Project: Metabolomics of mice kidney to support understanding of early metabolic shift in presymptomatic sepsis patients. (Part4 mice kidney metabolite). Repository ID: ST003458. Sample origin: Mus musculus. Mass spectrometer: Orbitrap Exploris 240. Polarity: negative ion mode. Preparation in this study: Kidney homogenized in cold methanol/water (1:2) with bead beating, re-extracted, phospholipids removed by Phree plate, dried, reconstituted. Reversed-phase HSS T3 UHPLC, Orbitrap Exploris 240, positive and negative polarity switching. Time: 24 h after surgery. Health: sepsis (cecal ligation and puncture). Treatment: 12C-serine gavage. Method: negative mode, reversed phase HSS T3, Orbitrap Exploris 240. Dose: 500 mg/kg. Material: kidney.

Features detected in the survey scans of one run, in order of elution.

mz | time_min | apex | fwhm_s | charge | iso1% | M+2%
254.986 | 1.37 | 9.7e4 | 5 | - | - | -
313.881 | 1.37 | 9.5e4 | 4 | - | - | -
301.163 | 1.37 | 7.4e4 | 5 | - | - | -
368.059 | 1.37 | 5.9e4 | 3 | - | - | -
395.009 | 1.37 | 5.7e4 | 3 | - | - | -
300.040 | 1.38 | 3.3e5 | 3 | - | - | -
274.918 | 1.38 | 3.1e5 | 3 | - | - | -
157.037 | 1.38 | 2.4e5 | 3 | - | - | -
283.078 | 1.38 | 2.2e5 | 3 | - | - | -
152.986 | 1.38 | 1.9e5 | 3 | - | - | -
288.131 | 1.38 | 1.8e5 | 2 | - | - | -
274.152 | 1.38 | 1.6e5 | 5 | - | - | -
310.895 | 1.38 | 1.5e5 | 5 | - | - | -
312.892 | 1.38 | 1.1e5 | 3 | - | - | -
271.105 | 1.38 | 1.0e5 | 3 | - | - | -
272.054 | 1.38 | 7.5e4 | 3 | - | - | -
270.121 | 1.38 | 6.3e4 | 3 | - | - | -
187.019 | 1.39 | 2.0e5 | 4 | - | - | -
202.084 | 1.39 | 1.7e5 | 4 | - | - | -
191.073 | 1.39 | 1.2e5 | 3 | - | - | -
428.029 | 1.39 | 7.9e4 | 2 | - | - | -
179.928 | 1.39 | 6.8e4 | 5 | - | - | -
145.062 | 1.40 | 4.1e5 | 3 | - | - | -
146.082 | 1.40 | 3.8e5 | 3 | - | - | -
152.120 | 1.40 | 2.9e5 | 3 | - | - | -
273.121 | 1.40 | 2.3e5 | 3 | - | - | -
105.019 | 1.40 | 1.8e5 | 3 | - | - | -
315.950 | 1.40 | 8.8e4 | 4 | - | - | -
246.110 | 1.41 | 3.7e5 | 3 | - | - | -
263.002 | 1.41 | 3.0e5 | 3 | - | - | -
164.836 | 1.41 | 2.8e5 | 5 | - | - | -
184.986 | 1.41 | 2.7e5 | 3 | - | - | -
215.067 | 1.41 | 1.5e5 | 3 | - | - | -
313.953 | 1.41 | 1.4e5 | 4 | - | - | -
166.975 | 1.41 | 1.2e5 | 3 | - | - | -
186.983 | 1.41 | 9.8e4 | 3 | - | - | -
339.838 | 1.41 | 8.4e4 | 6 | - | - | -
126.881 | 1.41 | 6.5e4 | 5 | - | - | -
130.999 | 1.41 | 5.9e4 | 2 | - | - | -
215.905 | 1.42 | 1.3e5 | 5 | - | - | -
217.902 | 1.42 | 8.5e4 | 5 | - | - | -
259.023 | 1.42 | 7.8e4 | 4 | - | - | -
158.847 | 1.42 | 6.0e4 | 5 | - | - | -
135.902 | 1.43 | 4.0e5 | 3 | - | - | -
237.934 | 1.43 | 4.0e5 | 3 | - | - | -
217.866 | 1.43 | 3.8e5 | 3 | - | - | -
205.840 | 1.43 | 3.0e5 | 3 | - | - | -
199.805 | 1.43 | 3.0e5 | 3 | - | - | -
207.837 | 1.43 | 3.0e5 | 3 | - | - | -
127.870 | 1.43 | 2.8e5 | 3 | - | - | -
255.822 | 1.43 | 2.6e5 | 3 | - | - | -
116.929 | 1.43 | 2.3e5 | 5 | - | - | -
257.819 | 1.43 | 2.3e5 | 3 | - | - | -
227.895 | 1.43 | 1.8e5 | 3 | - | - | -
219.846 | 1.43 | 1.7e5 | 3 | - | - | -
247.963 | 1.43 | 1.4e5 | 9 | - | - | -
161.850 | 1.43 | 1.3e5 | 3 | - | - | -
197.902 | 1.43 | 1.3e5 | 5 | - | - | -
221.843 | 1.43 | 1.3e5 | 3 | - | - | -
163.847 | 1.43 | 1.2e5 | 3 | - | - | -
304.869 | 1.43 | 1.2e5 | 7 | - | - | -
137.899 | 1.43 | 1.1e5 | 3 | - | - | -
170.833 | 1.43 | 1.1e5 | 3 | - | - | -
209.834 | 1.43 | 1.0e5 | 3 | - | - | -
219.863 | 1.43 | 1.0e5 | 3 | - | - | -
348.859 | 1.43 | 9.7e4 | 9 | - | - | -
343.995 | 1.43 | 9.4e4 | 10 | - | - | -
271.915 | 1.43 | 8.5e4 | 3 | - | - | -
259.816 | 1.43 | 8.2e4 | 3 | - | - | -
131.046 | 1.43 | 7.0e4 | 4 | - | - | -
168.836 | 1.43 | 6.4e4 | 3 | - | - | -
172.830 | 1.43 | 6.3e4 | 3 | - | - | -
201.802 | 1.43 | 6.0e4 | 2 | - | - | -
229.874 | 1.43 | 5.9e4 | 3 | - | - | -
134.988 | 1.43 | 5.8e4 | 5 | - | - | -
287.052 | 1.44 | 8.6e4 | 3 | - | - | -
302.147 | 1.45 | 3.3e5 | 3 | 1 | 11 | -
87.009 | 1.45 | 2.4e5 | 2 | 1 | 11 | -
185.057 | 1.45 | 1.8e5 | 4 | - | - | -
207.045 | 1.45 | 9.1e4 | 3 | - | - | -
133.992 | 1.45 | 8.8e4 | 3 | - | - | -
203.068 | 1.47 | 3.4e5 | 3 | 1 | 8 | -
160.062 | 1.47 | 1.8e5 | 3 | - | - | -
179.056 | 1.47 | 1.2e5 | 3 | - | - | -
384.073 | 1.47 | 8.2e4 | 3 | - | - | -
276.114 | 1.47 | 7.0e4 | 3 | - | - | -
252.055 | 1.47 | 6.5e4 | 3 | - | - | -
278.088 | 1.47 | 6.0e4 | 4 | - | - | -
233.936 | 1.47 | 5.9e4 | 4 | - | - | -
215.997 | 1.47 | 5.7e4 | 3 | - | - | -
324.094 | 1.48 | 4.2e5 | 3 | - | - | -
283.078 | 1.48 | 3.7e5 | 3 | 1 | 9 | -
259.986 | 1.48 | 3.0e5 | 3 | 1 | 10 | 6
119.035 | 1.48 | 2.8e5 | 4 | - | - | -
374.042 | 1.48 | 2.8e5 | 3 | - | - | -
406.112 | 1.48 | 2.5e5 | 3 | - | - | -
284.047 | 1.48 | 2.4e5 | 3 | - | - | -
103.004 | 1.48 | 2.4e5 | 3 | - | - | -
388.058 | 1.48 | 2.3e5 | 3 | 1 | 13 | -
370.047 | 1.48 | 2.2e5 | 3 | - | - | -
